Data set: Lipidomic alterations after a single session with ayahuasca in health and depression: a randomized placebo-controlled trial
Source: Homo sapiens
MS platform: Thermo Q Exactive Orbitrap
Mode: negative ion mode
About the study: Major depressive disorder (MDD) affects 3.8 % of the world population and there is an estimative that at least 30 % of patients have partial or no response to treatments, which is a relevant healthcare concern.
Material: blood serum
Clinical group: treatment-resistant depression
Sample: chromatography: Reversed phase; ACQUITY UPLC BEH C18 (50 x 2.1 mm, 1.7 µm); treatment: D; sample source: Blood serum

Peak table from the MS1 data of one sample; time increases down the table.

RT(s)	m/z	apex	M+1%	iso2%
629	465.575	1.8e5	-	-
630	156.944	3.5e5	-	-
630	312.899	3.5e5	-	-
630	290.884	3.2e5	-	-
630	689.309	2.6e5	-	-
630	401.218	2.5e5	-	-
630	769.367	2.4e5	-	-
630	228.205	2.3e5	-	-
630	112.982	2.0e5	-	-
630	375.166	1.9e5	-	-
630	453.298	4.1e5	-	-
630	343.176	2.9e5	-	-
630	323.220	2.9e5	-	-
630	556.857	2.6e5	-	-
630	314.873	2.5e5	-	-
630	804.263	2.5e5	-	-
630	465.264	2.1e5	-	-
631	550.840	3.9e5	-	-
631	459.328	3.7e5	-	-
631	156.001	3.4e5	-	-
631	369.301	3.0e5	-	-
631	301.011	2.9e5	-	-
631	644.357	2.6e5	-	-
631	468.837	2.6e5	-	-
631	397.931	2.5e5	-	-
631	113.061	2.4e5	-	-
631	178.978	2.2e5	-	-
631	333.156	2.2e5	-	-
632	255.949	4.3e5	-	-
632	603.252	3.6e5	-	-
632	376.891	3.1e5	-	-
632	727.282	2.9e5	-	-
632	469.312	2.6e5	-	-
632	512.856	2.4e5	-	-
632	497.315	2.0e5	-	-
632	483.263	4.2e5	-	-
632	472.917	3.3e5	-	-
632	209.004	3.3e5	-	-
632	294.888	3.3e5	-	-
632	224.023	3.2e5	-	-
632	211.134	2.9e5	-	-
632	487.290	2.8e5	-	-
632	141.062	2.3e5	-	-
632	619.350	2.0e5	-	-
632	124.847	1.9e5	-	-
633	353.929	3.1e5	-	-
633	483.002	2.5e5	-	-
633	657.316	2.4e5	-	-
633	459.261	2.2e5	-	-
634	568.353	4.2e5	-	-
634	141.011	4.1e5	-	-
634	336.952	3.9e5	-	-
634	510.918	3.5e5	-	-
634	522.239	2.7e5	-	-
634	362.982	2.7e5	-	-
634	431.229	2.3e5	-	-
634	271.228	2.0e5	-	-
634	535.386	4.1e5	-	-
634	291.008	4.0e5	-	-
634	572.877	3.2e5	-	-
634	447.334	3.0e5	-	-
634	454.293	2.8e5	-	-
634	597.217	2.8e5	-	-
634	421.203	2.6e5	-	-
634	548.314	2.6e5	-	-
634	456.934	2.4e5	-	-
634	382.915	2.3e5	-	-
634	418.955	2.3e5	-	-
634	254.907	2.2e5	-	-
634	632.843	2.0e5	-	-
635	750.304	3.7e5	-	-
635	621.474	3.5e5	-	-
635	314.916	3.3e5	-	-
635	595.277	3.1e5	-	-
635	101.061	3.1e5	-	-
635	287.912	1.8e5	-	-
636	478.934	3.5e5	-	-
636	354.926	3.3e5	-	-
636	762.599	3.2e5	-	-
636	707.656	2.9e5	-	-
636	547.296	2.8e5	-	-
636	592.921	2.8e5	-	-
636	350.948	2.2e5	-	-
636	178.943	2.0e5	-	-
636	300.263	1.7e5	-	-
637	428.915	4.0e5	-	-
637	276.943	3.9e5	-	-
637	507.478	3.4e5	-	-
637	373.011	3.0e5	-	-
637	235.954	2.9e5	-	-
637	686.569	2.6e5	-	-
637	329.161	2.3e5	-	-
637	359.208	2.0e5	-	-
637	126.987	2.0e5	-	-
637	531.284	3.9e5	-	-
637	396.983	3.9e5	-	-
637	689.558	3.5e5	-	-
637	350.850	3.3e5	-	-
637	496.891	3.2e5	-	-
637	228.045	2.9e5	-	-
637	651.247	2.2e5	-	-
638	873.303	4.0e5	-	-
638	196.994	3.6e5	-	-
638	870.615	3.2e5	-	-
638	332.884	2.3e5	-	-
638	843.311	2.0e5	-	-
638	172.142	2.0e5	-	-
638	803.263	2.0e5	-	-
638	445.243	1.8e5	-	-
639	442.980	3.6e5	-	-
639	319.034	2.3e5	-	-
639	275.971	1.9e5	-	-
639	448.997	4.0e5	-	-
639	457.999	3.4e5	-	-
639	328.885	3.2e5	-	-
639	366.271	3.1e5	-	-
639	338.914	3.1e5	-	-
639	790.561	2.8e5	-	-
639	375.166	2.6e5	-	-
639	726.284	2.4e5	-	-
639	264.161	2.2e5	-	-
640	711.304	4.2e5	-	-
640	183.103	3.2e5	-	-
640	866.592	2.7e5	-	-
641	416.976	4.3e5	-	-
641	445.258	3.7e5	-	-
641	418.968	3.7e5	-	-
641	484.313	3.4e5	-	-
641	769.367	3.1e5	-	-
641	213.026	2.9e5	-	-
641	216.917	2.5e5	-	-
641	510.354	2.3e5	-	-
641	242.176	1.9e5	-	-
641	807.333	1.9e5	-	-
641	709.344	1.9e5	-	-
642	440.950	3.7e5	-	-
642	703.661	2.7e5	-	-
642	875.302	4.1e5	-	-
642	900.595	3.3e5	-	-
642	674.925	2.3e5	-	-
642	314.874	2.2e5	-	-
643	300.081	2.7e5	-	-
643	456.935	2.1e5	-	-
644	551.363	4.0e5	-	-
644	572.877	3.0e5	-	-
644	183.033	2.9e5	-	-
644	287.045	2.6e5	-	-
644	705.676	3.7e5	-	-
644	297.008	3.2e5	-	-
644	361.224	2.4e5	-	-
644	561.326	2.1e5	-	-
645	621.002	2.8e5	-	-
645	715.395	2.4e5	-	-
646	412.951	4.0e5	-	-
646	684.597	3.4e5	-	-
646	285.026	3.2e5	-	-
646	901.594	2.8e5	-	-
646	749.703	2.6e5	-	-
646	217.088	2.5e5	-	-
646	500.916	2.3e5	-	-
646	141.011	2.3e5	-	-
646	647.635	2.1e5	-	-
646	598.938	2.0e5	-	-
646	405.268	1.7e5	-	-
646	156.998	2.3e5	-	-
646	759.404	2.2e5	-	-
647	874.304	3.7e5	-	-
647	228.045	3.1e5	-	-
647	563.275	2.5e5	-	-
648	141.011	4.3e5	-	-
648	334.993	4.0e5	-	-
648	328.959	3.9e5	-	-
648	478.985	2.5e5	-	-
648	323.221	2.4e5	-	-
648	211.134	2.2e5	-	-
648	363.203	2.1e5	-	-
649	280.979	3.3e5	-	-
649	813.335	2.8e5	-	-
649	257.052	2.6e5	-	-
649	897.348	2.3e5	-	-
649	203.030	2.1e5	-	-
649	183.103	2.1e5	-	-
649	371.171	2.1e5	-	-
649	140.972	2.0e5	-	-
650	351.221	4.1e5	-	-
650	549.525	4.1e5	-	-
650	483.001	3.1e5	-	-
650	318.037	2.6e5	-	-
650	651.247	2.1e5	-	-
651	461.240	2.6e5	-	-
651	135.045	2.5e5	-	-
651	381.262	2.0e5	-	-
651	204.000	1.9e5	-	-
651	209.969	1.7e5	-	-
652	623.574	3.9e5	-	-
652	380.033	3.6e5	-	-
652	315.928	3.4e5	-	-
652	738.508	3.4e5	-	-
652	745.708	3.3e5	-	-
652	415.198	2.9e5	-	-
